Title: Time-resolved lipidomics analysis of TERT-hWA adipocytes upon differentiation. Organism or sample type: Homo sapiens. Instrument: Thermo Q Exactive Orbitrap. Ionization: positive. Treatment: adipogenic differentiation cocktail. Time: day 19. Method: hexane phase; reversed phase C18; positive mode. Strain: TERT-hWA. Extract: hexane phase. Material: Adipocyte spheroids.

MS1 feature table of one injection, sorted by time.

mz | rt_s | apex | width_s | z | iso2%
462.1470 | 1090 | 6.5e4 | 170 | - | -
269.1747 | 1090 | 5.7e4 | 365 | - | -
448.3502 | 1090 | 5.5e4 | 30 | - | -
920.8254 | 1093 | 1.3e5 | 30 | 1 | -
1187.9404 | 1093 | 1.1e5 | 25 | 1 | -
332.2062 | 1093 | 6.1e4 | 67 | - | -
855.6200 | 1096 | 2.8e5 | 19 | 1 | 46
908.7895 | 1096 | 2.6e5 | 16 | 1 | -
1001.6259 | 1096 | 2.1e5 | 16 | 1 | -
882.6405 | 1096 | 1.9e5 | 22 | - | -
775.6832 | 1096 | 1.7e5 | 16 | - | -
1068.3471 | 1096 | 1.5e5 | 8 | - | -
862.7484 | 1096 | 1.4e5 | 19 | - | -
798.7425 | 1096 | 8.1e4 | 13 | - | -
563.3688 | 1096 | 7.4e4 | 27 | - | -
271.1524 | 1096 | 7.2e4 | 401 | - | -
251.1637 | 1096 | 7.2e4 | 124 | - | -
1059.5838 | 1096 | 6.6e4 | 11 | - | -
265.1799 | 1096 | 6.1e4 | 137 | - | -
479.3931 | 1096 | 6.0e4 | 65 | - | -
856.7323 | 1096 | 5.7e4 | 25 | - | -
615.4871 | 1096 | 5.7e4 | 35 | - | -
933.6357 | 1098 | 2.6e5 | 16 | 1 | -
766.7502 | 1098 | 2.1e5 | 14 | - | -
792.8275 | 1098 | 1.9e5 | 16 | - | -
923.6092 | 1098 | 1.1e5 | 11 | - | -
1069.6093 | 1098 | 1.1e5 | 11 | - | -
991.5984 | 1098 | 1.1e5 | 16 | - | -
554.1766 | 1098 | 8.3e4 | 341 | - | -
388.2546 | 1098 | 7.1e4 | 409 | - | -
719.8535 | 1098 | 6.6e4 | 51 | - | -
273.1387 | 1098 | 6.4e4 | 38 | - | -
836.7692 | 1101 | 2.7e5 | 16 | 1 | -
493.4251 | 1101 | 1.6e5 | 14 | - | -
890.6702 | 1101 | 1.1e5 | 14 | - | -
809.7383 | 1101 | 1.0e5 | 43 | - | -
272.1493 | 1101 | 7.7e4 | 379 | - | -
928.8326 | 1101 | 7.2e4 | 16 | - | -
906.8246 | 1101 | 6.3e4 | 140 | - | -
355.2811 | 1101 | 6.1e4 | 38 | - | -
